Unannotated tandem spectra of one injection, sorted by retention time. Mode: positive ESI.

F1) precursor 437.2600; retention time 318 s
strong (>30%): 247.1806 293.1862 377.2434
medium (5-30%): 136.0755 153.1032 176.1095 186.7868 275.1768 294.1900 353.2063

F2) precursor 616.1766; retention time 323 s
strong (>30%): 557.1630 616.1771
medium (5-30%): 498.1494 558.1664

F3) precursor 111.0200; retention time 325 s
strong (>30%): 88.0043 97.0095
medium (5-30%): 70.9421 70.9581 87.0041 89.0020 98.0071
weak (<5%): 77.9989

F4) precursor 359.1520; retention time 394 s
strong (>30%): 185.0106 341.1794
medium (5-30%): 83.0860 128.9849 140.9847 174.9900 189.0056 203.0200 226.1000 317.2085 328.1444 359.1513

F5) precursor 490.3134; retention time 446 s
strong (>30%): 490.3157
medium (5-30%): 150.1705 378.1898
weak (<5%): 55.0841

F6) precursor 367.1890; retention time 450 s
strong (>30%): 116.9719 158.9951 173.0108 174.9899 177.0055 189.0056 303.1459 321.1568
medium (5-30%): 116.9843 131.0002 143.0000 145.0156 157.0156 170.9949 181.0521 185.0104 187.0260 191.0214 199.0260 203.0212 285.1358 339.1681

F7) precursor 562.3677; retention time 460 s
strong (>30%): 55.9349 71.9296 72.9373 90.9477 151.9770 251.0728 306.1275 308.1433
medium (5-30%): 89.9399 113.9766 128.9632 129.9714 131.9869 133.9659 160.9535 237.0581 252.0809 255.0678 256.0761 265.0882 269.0843 270.0905

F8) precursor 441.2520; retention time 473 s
strong (>30%): 321.2096 339.2210
medium (5-30%): 340.2255 395.2485
weak (<5%): 321.1730 322.2141 339.2606 362.2397

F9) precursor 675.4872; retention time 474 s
strong (>30%): 319.1943 321.2086 337.2055 339.2207
medium (5-30%): 320.1965 395.2448 494.7788
weak (<5%): 59.9488 202.8525

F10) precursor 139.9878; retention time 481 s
strong (>30%): 116.9719
medium (5-30%): 57.9353 74.0967 98.9613 139.9878

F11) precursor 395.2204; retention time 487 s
strong (>30%): 116.9720 158.9951 173.0109 174.9901 177.0054 189.0054 313.1682 331.1780 349.1891
medium (5-30%): 116.9849 131.0005 143.0004 145.0164 157.0163 170.9956 181.0532 185.0114 187.0275 195.0681 199.0275 203.0218 209.0841

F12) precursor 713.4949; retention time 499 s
strong (>30%): 288.1581 334.1652 352.1758
medium (5-30%): 90.9767 189.0056 203.0208 242.1538 260.1646 270.1489 306.1706 316.1552 327.2261 328.2323 335.1679
weak (<5%): 71.0859 160.1366 161.0589 174.9900 199.0256 214.1583 339.1827 353.1810

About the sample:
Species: Mus musculus
Mass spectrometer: Q Exactive
Preparation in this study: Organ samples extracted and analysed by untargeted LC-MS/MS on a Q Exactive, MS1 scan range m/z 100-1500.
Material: spleen
Sex: female
Project: ABX 3D Mouse Plates 22-28
